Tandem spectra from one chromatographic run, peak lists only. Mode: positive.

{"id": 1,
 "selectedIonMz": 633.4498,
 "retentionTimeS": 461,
 "peaks": [[134.999,28],[226.953,28],[268.982,26],[289.154,24],[295.155,22],[301.128,23],[316.910,20],[415.792,21],[430.897,28],[452.189,22],[462.836,21],[496.877,20],[498.912,20],[567.872,21],[567.905,27],[630.449,21],[631.454,30],[633.451,100]]}

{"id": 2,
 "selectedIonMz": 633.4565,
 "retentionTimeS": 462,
 "peaks": [[135.059,42],[158.963,34],[216.928,36],[226.957,100],[298.320,37],[338.112,38],[353.264,26],[365.136,56],[367.131,30],[430.907,47],[455.764,25],[498.897,32],[551.169,25],[595.481,26],[630.345,29],[630.904,27],[631.443,42],[633.458,27]]}

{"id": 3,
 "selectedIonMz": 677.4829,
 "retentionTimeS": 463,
 "peaks": [[200.953,38],[209.062,30],[234.898,50],[320.167,31],[337.091,36],[338.115,37],[340.884,28],[365.131,100],[366.143,39],[366.700,50],[483.364,35],[489.042,31],[545.134,28],[608.942,34],[633.427,36],[645.364,29],[653.078,32],[660.996,33]]}

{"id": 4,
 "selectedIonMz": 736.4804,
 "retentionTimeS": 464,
 "peaks": [[158.969,71],[227.055,27],[232.127,92],[297.087,69],[344.262,86],[427.884,51],[435.891,61],[440.913,94],[464.941,100],[516.803,67],[573.406,55],[669.203,67],[679.447,57],[695.074,76],[726.598,71],[731.553,65],[736.475,61]]}

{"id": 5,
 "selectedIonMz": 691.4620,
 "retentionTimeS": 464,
 "peaks": [[226.953,21],[268.841,20],[313.831,28],[337.099,27],[365.120,32],[409.155,22],[549.726,22],[556.344,24],[579.437,30],[599.904,34],[624.800,25],[642.778,21],[645.435,27],[645.900,34],[656.413,28],[664.469,22],[689.528,25],[691.453,100]]}

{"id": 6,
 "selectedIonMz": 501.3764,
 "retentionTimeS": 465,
 "peaks": [[100.991,18],[157.092,15],[224.164,16],[226.954,47],[227.961,20],[228.000,14],[283.262,13],[294.939,14],[320.866,15],[362.936,21],[365.166,14],[412.794,19],[456.827,13],[488.391,17],[489.122,17],[498.943,16],[499.374,21],[501.374,100]]}

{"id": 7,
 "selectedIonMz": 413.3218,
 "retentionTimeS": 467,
 "peaks": [[109.104,30],[121.101,25],[203.929,12],[205.196,17],[273.009,9],[299.194,10],[312.067,31],[332.340,14],[411.304,16],[413.323,100]]}

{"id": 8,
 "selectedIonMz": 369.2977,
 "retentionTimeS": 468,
 "peaks": [[91.053,22],[115.016,13],[233.087,9],[262.190,12],[273.176,20],[299.049,16],[301.232,17],[301.290,22],[302.231,8],[367.142,17],[369.298,100]]}

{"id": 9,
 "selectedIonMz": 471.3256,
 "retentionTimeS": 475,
 "peaks": [[156.113,8],[333.061,22],[467.179,9],[471.328,100]]}

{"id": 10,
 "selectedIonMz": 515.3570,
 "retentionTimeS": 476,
 "peaks": [[304.168,45],[365.123,28],[366.848,18],[378.889,24],[450.810,31],[460.167,30],[513.288,22],[515.354,100]]}

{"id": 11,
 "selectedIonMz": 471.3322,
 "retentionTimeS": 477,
 "peaks": [[188.115,4],[196.090,12],[269.952,13],[270.983,15],[309.159,10],[329.193,18],[338.280,10],[360.317,14],[363.171,10],[372.228,14],[401.293,6],[401.792,11],[415.288,12],[448.927,22],[465.773,6],[469.324,19],[469.376,10],[471.327,100]]}

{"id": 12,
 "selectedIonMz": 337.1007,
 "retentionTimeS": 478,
 "peaks": [[103.877,92],[105.030,88],[111.121,71],[177.160,57],[201.924,43],[214.884,69],[220.049,63],[220.877,76],[225.100,69],[236.924,84],[285.022,76],[290.217,100],[290.875,51],[304.303,73],[334.021,71],[334.155,51],[335.157,78],[335.182,80]]}

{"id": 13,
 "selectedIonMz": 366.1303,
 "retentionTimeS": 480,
 "peaks": [[187.226,76],[207.256,100],[252.294,12],[276.886,86],[284.707,48],[289.154,68],[292.306,76],[301.224,70],[307.191,70],[320.851,60],[324.318,58],[324.386,42],[347.768,74],[362.030,22],[362.693,80],[364.184,68]]}

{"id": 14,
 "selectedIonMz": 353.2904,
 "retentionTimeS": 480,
 "peaks": [[201.164,48],[226.951,40],[285.951,47],[287.970,52],[293.273,49],[313.290,52],[328.774,59],[330.961,36],[331.266,49],[331.310,100],[332.306,51],[334.119,39],[351.213,49]]}

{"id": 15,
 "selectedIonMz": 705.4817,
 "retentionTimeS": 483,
 "peaks": [[216.899,23],[226.950,25],[283.292,23],[287.178,32],[362.921,28],[365.142,31],[387.218,23],[404.890,22],[430.923,23],[499.152,23],[519.363,22],[526.974,22],[566.901,22],[573.159,30],[659.467,21],[664.778,23],[703.385,39],[705.477,100]]}

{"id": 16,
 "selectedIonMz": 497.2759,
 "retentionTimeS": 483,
 "peaks": [[100.961,44],[138.937,24],[226.959,100],[259.240,27],[271.856,32],[362.917,24],[390.806,25],[413.239,25],[427.160,19],[441.223,15],[453.358,28],[495.562,15]]}

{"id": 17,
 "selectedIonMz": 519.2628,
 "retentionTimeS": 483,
 "peaks": [[153.990,36],[158.964,27],[192.177,28],[250.174,38],[299.063,34],[309.131,25],[323.810,34],[427.925,5],[448.409,5],[482.537,18],[503.247,38],[516.396,20],[516.441,30],[517.378,16],[517.441,34],[519.263,100]]}

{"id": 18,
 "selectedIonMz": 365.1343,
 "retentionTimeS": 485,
 "peaks": [[158.169,5],[159.967,5],[194.835,9],[212.272,4],[220.930,4],[226.948,6],[255.065,4],[264.871,6],[281.205,5],[297.897,2],[323.158,5],[352.688,3],[360.672,3],[362.049,4],[363.160,6],[363.251,4],[365.137,100]]}

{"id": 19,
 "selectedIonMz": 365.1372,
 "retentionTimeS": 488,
 "peaks": [[85.903,6],[92.926,5],[158.960,11],[185.127,6],[229.853,4],[292.151,8],[306.802,7],[311.161,3],[317.222,5],[360.820,3],[361.161,5],[361.887,2],[363.233,4],[365.137,100]]}

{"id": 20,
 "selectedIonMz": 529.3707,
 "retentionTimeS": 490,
 "peaks": [[141.185,19],[226.965,14],[241.926,14],[273.127,15],[321.875,13],[325.072,16],[347.289,8],[362.913,13],[396.932,11],[461.291,22],[485.050,16],[510.465,19],[514.660,16],[526.316,19],[527.289,18],[529.372,100]]}

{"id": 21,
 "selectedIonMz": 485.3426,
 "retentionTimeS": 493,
 "peaks": [[149.101,9],[170.106,11],[226.943,22],[272.844,12],[292.224,23],[319.198,4],[352.890,30],[443.289,13],[481.872,12],[482.475,11],[483.218,16],[483.345,31],[485.339,100]]}

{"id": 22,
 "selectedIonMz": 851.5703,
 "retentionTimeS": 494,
 "peaks": [[226.954,34],[235.132,28],[255.220,30],[306.888,38],[374.951,38],[435.176,40],[490.843,33],[492.304,27],[557.696,28],[673.400,37],[690.656,28],[778.297,37],[793.530,32],[795.661,36],[832.785,30],[849.502,43],[849.560,35],[851.575,100]]}

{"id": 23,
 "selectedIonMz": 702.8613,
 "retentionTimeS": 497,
 "peaks": [[158.967,38],[220.933,23],[336.674,39],[337.101,33],[362.931,23],[365.146,32],[366.128,23],[399.302,24],[430.907,100],[482.374,26],[498.891,24],[557.720,13],[566.905,29],[568.858,17],[637.826,22],[642.131,28],[682.879,5],[699.967,14]]}

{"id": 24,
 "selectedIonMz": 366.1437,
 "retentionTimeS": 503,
 "peaks": [[205.192,16],[252.793,15],[252.878,20],[254.886,19],[257.224,19],[296.863,15],[300.961,11],[320.864,16],[327.029,23],[340.155,20],[362.719,12],[364.176,16],[366.140,100]]}

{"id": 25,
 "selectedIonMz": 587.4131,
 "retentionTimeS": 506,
 "peaks": [[277.144,22],[421.782,18],[449.892,23],[540.884,14],[542.408,23],[551.335,30],[584.448,21],[584.544,24],[587.413,100]]}

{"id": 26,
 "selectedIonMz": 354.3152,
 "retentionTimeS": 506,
 "peaks": [[108.875,39],[111.065,32],[135.047,26],[198.951,16],[218.864,29],[250.054,40],[276.869,27],[287.889,53],[289.289,62],[290.943,51],[313.287,34],[331.117,42],[331.304,100],[332.294,36],[333.210,25],[335.284,35],[352.359,29]]}

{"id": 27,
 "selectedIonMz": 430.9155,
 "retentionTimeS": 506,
 "peaks": [[157.806,4],[158.966,29],[196.918,12],[210.986,29],[226.865,21],[226.951,100],[227.961,20],[248.906,4],[319.212,25],[362.943,21],[407.296,21],[428.265,26],[428.311,16],[429.188,4],[429.271,12],[429.309,30],[429.391,20]]}

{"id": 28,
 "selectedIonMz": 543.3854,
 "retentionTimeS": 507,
 "peaks": [[111.113,25],[155.962,16],[162.111,11],[184.894,18],[226.958,18],[336.930,20],[339.045,15],[361.879,15],[362.932,16],[379.237,20],[417.225,20],[477.065,17],[523.393,14],[524.304,5],[524.336,23],[540.413,19],[541.496,15],[543.386,100]]}

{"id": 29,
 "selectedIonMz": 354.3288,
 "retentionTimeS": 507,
 "peaks": [[104.066,44],[138.019,46],[216.924,50],[218.923,25],[269.935,31],[282.277,35],[313.293,69],[314.293,38],[331.301,100],[331.338,42],[332.310,33],[332.353,40],[334.166,24]]}

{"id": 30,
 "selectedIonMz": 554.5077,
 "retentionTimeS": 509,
 "peaks": [[90.977,41],[236.230,26],[252.272,38],[265.269,30],[268.257,36],[270.273,46],[270.299,43],[464.306,28],[486.866,40],[519.462,25],[522.774,33],[528.222,23],[528.524,32],[536.508,100],[537.512,27],[538.512,91],[548.793,27],[552.571,24]]}

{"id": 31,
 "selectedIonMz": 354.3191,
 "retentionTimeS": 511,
 "peaks": [[117.078,30],[129.066,24],[217.024,10],[218.919,22],[265.301,47],[276.190,17],[278.148,40],[295.291,21],[313.290,100],[331.300,87],[332.304,60],[338.330,26]]}

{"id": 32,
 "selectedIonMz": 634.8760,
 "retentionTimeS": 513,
 "peaks": [[226.952,21],[294.929,26],[362.330,19],[362.925,100],[365.135,28],[430.913,52],[431.460,13],[432.912,19],[434.272,13],[499.885,17],[507.784,17],[563.370,23],[566.862,18],[614.001,21],[615.259,13],[631.428,44],[631.513,23],[632.443,22]]}

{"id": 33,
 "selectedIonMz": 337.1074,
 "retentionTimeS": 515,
 "peaks": [[122.952,16],[133.967,2],[173.091,2],[262.096,17],[268.254,17],[270.983,22],[311.782,2],[321.325,17],[331.092,9],[335.245,18],[337.104,100]]}

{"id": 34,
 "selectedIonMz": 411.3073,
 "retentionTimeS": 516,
 "peaks": [[151.111,7],[165.952,5],[176.970,4],[178.169,8],[236.156,4],[243.007,7],[291.235,5],[299.189,5],[323.147,5],[348.763,4],[363.061,6],[377.371,5],[408.490,7],[409.204,7],[411.306,100]]}

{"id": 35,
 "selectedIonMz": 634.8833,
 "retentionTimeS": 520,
 "peaks": [[226.953,100],[294.123,31],[294.929,30],[337.106,30],[362.927,24],[432.925,27],[498.903,66],[566.895,54],[571.459,24],[591.031,24],[599.398,44],[613.430,26],[631.120,34],[631.445,30],[632.443,30],[632.590,37],[632.746,42],[634.887,40]]}

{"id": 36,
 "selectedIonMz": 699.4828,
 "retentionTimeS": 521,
 "peaks": [[158.964,32],[226.951,80],[311.312,32],[312.306,33],[326.286,35],[360.320,54],[365.133,100],[366.131,33],[430.904,37],[430.939,40],[566.880,92],[683.422,32],[694.744,32],[696.345,35],[696.511,73],[697.133,41],[697.453,32],[699.484,42]]}

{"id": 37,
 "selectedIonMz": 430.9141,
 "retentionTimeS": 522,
 "peaks": [[108.963,28],[158.963,31],[226.954,100],[246.864,30],[294.941,38],[320.870,28],[359.301,29],[360.321,30],[360.899,32],[362.924,46],[363.930,29],[365.127,35],[388.856,41],[398.313,27],[415.337,30],[419.306,30],[428.320,10],[429.317,29]]}

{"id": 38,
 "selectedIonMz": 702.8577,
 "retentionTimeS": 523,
 "peaks": [[158.961,38],[158.965,32],[226.952,100],[322.976,40],[323.810,31],[347.219,28],[365.141,66],[393.221,31],[430.914,46],[431.917,34],[498.916,29],[558.506,30],[566.886,54],[634.856,28],[665.979,39],[678.141,26],[689.869,32],[702.858,45]]}

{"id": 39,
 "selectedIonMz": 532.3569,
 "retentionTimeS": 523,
 "peaks": [[158.965,11],[226.951,17],[297.966,16],[299.173,17],[365.139,23],[465.225,16],[466.234,9],[467.472,24],[511.325,9],[518.488,11],[529.368,14],[529.417,11],[529.706,14],[530.214,7],[530.352,14],[530.389,18],[530.778,13],[532.360,100]]}

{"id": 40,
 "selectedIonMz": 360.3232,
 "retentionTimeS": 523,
 "peaks": [[90.983,43],[158.962,100],[226.860,27],[226.956,68],[351.042,33],[358.348,21]]}

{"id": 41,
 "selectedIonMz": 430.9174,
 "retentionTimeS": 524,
 "peaks": [[89.972,3],[225.050,10],[226.908,7],[226.950,100],[227.061,6],[227.172,11],[231.125,13],[294.940,17],[311.294,13],[410.844,3],[411.369,17],[429.292,22],[429.384,21]]}

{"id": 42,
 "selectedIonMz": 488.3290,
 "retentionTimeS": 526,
 "peaks": [[158.959,44],[159.967,70],[167.142,47],[207.001,49],[235.127,48],[256.918,52],[276.148,53],[282.954,40],[305.162,73],[339.929,41],[360.321,49],[420.872,100],[422.172,44],[449.155,42],[463.393,69],[485.348,38],[486.331,47],[486.371,47]]}

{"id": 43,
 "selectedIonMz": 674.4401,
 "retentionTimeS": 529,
 "peaks": [[114.840,28],[182.899,25],[200.949,20],[230.936,26],[242.933,23],[255.236,20],[262.099,26],[268.270,23],[270.973,23],[323.175,26],[337.103,100],[338.104,23],[338.343,31],[358.366,26],[365.138,24],[502.714,25],[651.775,20],[671.118,33]]}

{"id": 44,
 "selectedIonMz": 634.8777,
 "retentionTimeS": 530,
 "peaks": [[159.964,26],[226.952,96],[227.968,25],[250.255,34],[355.181,26],[362.920,61],[362.950,34],[380.439,26],[405.250,27],[430.909,100],[468.276,28],[498.906,57],[587.131,32],[631.328,28],[631.425,26],[632.659,28],[633.350,34],[634.881,41]]}

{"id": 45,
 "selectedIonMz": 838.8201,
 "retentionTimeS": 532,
 "peaks": [[226.950,100],[294.916,26],[362.930,53],[364.170,28],[380.433,25],[430.920,46],[434.878,25],[498.903,33],[702.863,63],[767.641,29],[770.853,33],[787.756,36],[788.119,25],[790.820,25],[835.845,31],[836.061,33],[836.801,28],[837.077,25]]}

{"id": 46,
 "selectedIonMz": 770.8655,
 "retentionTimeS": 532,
 "peaks": [[226.952,100],[227.955,21],[304.151,27],[365.143,22],[398.901,22],[498.911,43],[566.882,40],[634.875,26],[646.432,24],[702.857,47],[722.901,24],[738.736,33],[752.814,24],[757.983,26],[758.833,34],[767.545,22],[767.890,25],[768.397,24]]}

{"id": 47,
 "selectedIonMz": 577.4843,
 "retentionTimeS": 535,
 "peaks": [[158.964,56],[219.212,92],[233.114,69],[252.879,60],[256.236,54],[295.231,67],[299.923,60],[337.098,71],[365.136,90],[430.911,58],[442.854,69],[444.863,67],[472.793,58],[571.040,56],[574.411,73],[575.161,100],[575.439,79],[575.500,79]]}

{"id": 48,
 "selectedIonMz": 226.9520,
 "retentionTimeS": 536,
 "peaks": [[90.978,27],[139.992,22],[140.993,23],[143.962,21],[145.951,30],[147.076,30],[157.104,21],[158.965,100],[184.099,25],[186.084,21],[193.130,38],[193.163,24],[210.105,25],[225.109,31],[226.949,24]]}

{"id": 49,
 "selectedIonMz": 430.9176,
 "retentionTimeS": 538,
 "peaks": [[105.100,12],[155.189,10],[158.964,10],[194.996,8],[226.952,100],[227.947,9],[245.973,10],[258.253,9],[294.938,31],[311.297,9],[318.868,9],[328.262,8],[347.166,10],[362.924,41],[375.313,11],[382.882,8],[428.389,10],[429.316,13]]}

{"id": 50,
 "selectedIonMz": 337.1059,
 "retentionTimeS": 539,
 "peaks": [[184.167,9],[211.059,8],[217.803,11],[226.210,8],[241.233,9],[273.068,11],[277.112,10],[278.173,12],[279.270,9],[290.859,7],[291.188,15],[297.272,9],[321.317,15],[322.336,16],[335.184,4],[337.108,100]]}

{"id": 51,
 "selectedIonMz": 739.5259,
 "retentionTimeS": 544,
 "peaks": [[226.944,18],[226.971,13],[243.943,14],[268.959,12],[311.298,15],[334.211,12],[430.919,26],[498.917,12],[602.498,20],[603.511,14],[702.008,15],[715.749,15],[724.508,14],[736.462,17],[737.038,13],[737.152,14],[737.247,21],[739.519,100]]}

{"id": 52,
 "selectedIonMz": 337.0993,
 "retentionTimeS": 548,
 "peaks": [[124.937,33],[132.980,84],[139.116,91],[158.969,74],[201.110,24],[201.144,74],[218.137,10],[251.286,95],[268.091,76],[270.979,50],[275.143,100],[284.898,55],[319.294,66],[321.332,59],[322.314,43],[332.716,50],[335.186,47]]}

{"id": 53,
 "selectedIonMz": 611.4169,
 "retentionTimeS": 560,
 "peaks": [[179.103,27],[226.952,26],[227.962,24],[242.918,25],[277.149,25],[447.900,24],[472.908,24],[589.055,38],[607.760,29],[607.922,37],[608.153,33],[608.410,24],[608.521,24],[608.561,27],[608.890,25],[608.938,25],[609.086,29],[611.421,100]]}

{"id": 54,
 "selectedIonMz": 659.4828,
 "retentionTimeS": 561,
 "peaks": [[86.120,67],[253.869,63],[271.977,64],[311.288,61],[322.165,63],[396.988,71],[420.906,63],[430.916,100],[622.435,74],[628.938,67],[637.759,79],[638.759,74],[643.648,67],[645.239,66],[656.833,63],[657.634,80],[657.701,70],[657.767,83]]}

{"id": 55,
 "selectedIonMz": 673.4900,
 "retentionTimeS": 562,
 "peaks": [[131.988,34],[200.932,22],[226.955,24],[242.920,24],[511.607,23],[566.955,23],[586.895,28],[647.422,29],[669.783,26],[670.036,31],[670.472,23],[670.726,23],[670.999,38],[671.082,37],[671.355,27],[671.487,35],[671.778,32],[673.487,100]]}

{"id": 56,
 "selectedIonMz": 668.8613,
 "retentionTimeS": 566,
 "peaks": [[226.954,100],[264.927,31],[311.284,29],[327.236,35],[362.931,66],[493.383,32],[630.385,33],[647.095,34],[647.780,53],[649.675,39],[659.078,43],[665.127,47],[665.815,35],[666.470,73],[666.707,30],[666.787,33],[666.995,36],[667.126,74]]}

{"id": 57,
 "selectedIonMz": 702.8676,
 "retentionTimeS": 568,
 "peaks": [[158.960,50],[226.944,100],[231.205,32],[294.936,31],[362.933,61],[365.134,30],[430.914,80],[431.922,30],[431.959,29],[432.841,28],[433.056,30],[498.897,50],[499.915,33],[661.792,31],[676.791,38],[699.564,45],[699.603,39],[701.131,27]]}

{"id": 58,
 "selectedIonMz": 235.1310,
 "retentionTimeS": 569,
 "peaks": [[121.039,21],[171.170,39],[193.808,39],[210.940,41],[212.890,14],[214.114,26],[222.896,40],[235.132,100]]}

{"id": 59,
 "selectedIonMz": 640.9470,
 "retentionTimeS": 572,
 "peaks": [[135.006,78],[226.936,80],[232.908,89],[272.710,80],[302.138,100],[387.176,85],[446.890,78],[544.625,85],[559.981,82],[617.095,96],[623.405,95],[629.458,80],[637.709,95],[637.975,87],[638.097,85],[638.197,93],[638.468,95],[638.785,96]]}

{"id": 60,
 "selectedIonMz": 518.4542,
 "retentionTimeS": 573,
 "peaks": [[139.029,23],[168.085,18],[188.908,17],[226.956,17],[244.889,9],[282.278,22],[283.915,19],[291.195,20],[316.152,20],[330.134,9],[381.303,17],[383.113,19],[430.924,15],[515.341,22],[515.373,19],[516.021,24],[516.333,17],[518.454,100]]}

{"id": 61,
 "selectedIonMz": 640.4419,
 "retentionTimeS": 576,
 "peaks": [[209.123,26],[217.917,24],[226.950,34],[233.898,31],[269.246,40],[292.977,39],[300.279,24],[311.294,23],[365.135,24],[431.270,25],[604.055,41],[618.740,28],[622.603,24],[637.415,25],[637.972,36],[638.394,28],[638.777,38],[640.444,100]]}

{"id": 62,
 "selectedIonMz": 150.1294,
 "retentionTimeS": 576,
 "peaks": [[83.117,100],[106.065,93],[119.070,73],[133.074,93]]}

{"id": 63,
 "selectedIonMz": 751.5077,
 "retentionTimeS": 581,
 "peaks": [[217.036,29],[226.949,29],[583.929,30],[709.390,40],[710.320,29],[716.508,38],[717.507,100],[718.524,33],[725.058,32],[725.133,30],[726.130,30],[731.159,31],[738.096,29],[738.702,32],[747.522,38],[747.856,29],[748.018,36],[749.547,29]]}

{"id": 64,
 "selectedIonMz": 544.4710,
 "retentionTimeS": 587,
 "peaks": [[135.008,19],[148.041,19],[213.995,13],[219.188,14],[226.950,25],[254.941,16],[256.963,12],[282.308,21],[296.240,24],[318.130,24],[339.155,18],[375.958,12],[448.695,17],[448.851,21],[457.116,26],[526.504,7],[541.266,25],[544.472,100]]}

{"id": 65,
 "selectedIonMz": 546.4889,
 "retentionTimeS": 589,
 "peaks": [[79.026,17],[181.985,28],[253.864,26],[259.015,12],[268.267,21],[270.969,21],[275.186,27],[322.314,18],[430.918,31],[448.863,15],[450.854,20],[543.389,36],[543.888,32],[543.971,33],[544.378,42],[544.474,100],[544.654,14],[544.733,13]]}

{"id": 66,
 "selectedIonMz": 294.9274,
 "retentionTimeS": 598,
 "peaks": [[93.994,4],[123.144,16],[136.115,6],[153.146,15],[158.963,12],[160.960,5],[181.918,6],[214.138,10],[226.951,100],[227.937,12],[241.926,6],[293.083,11],[293.107,9],[293.151,9],[293.236,9]]}

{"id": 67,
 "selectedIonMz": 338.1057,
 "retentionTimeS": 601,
 "peaks": [[113.060,28],[230.858,9],[233.196,38],[338.109,100]]}

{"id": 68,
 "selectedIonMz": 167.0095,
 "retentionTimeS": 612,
 "peaks": [[110.006,14],[118.966,32],[125.986,100],[143.998,25],[144.996,36],[145.020,45],[149.033,39]]}

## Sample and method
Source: Homo sapiens
Acquired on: maXis
Study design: Skin swabs from many body sites of two healthy volunteers were analysed by LC-MS/MS to map the molecular composition of the skin surface in 3D. Beauty products used by the subjects and blanks are also included.
Sample: material: skin swab
Project: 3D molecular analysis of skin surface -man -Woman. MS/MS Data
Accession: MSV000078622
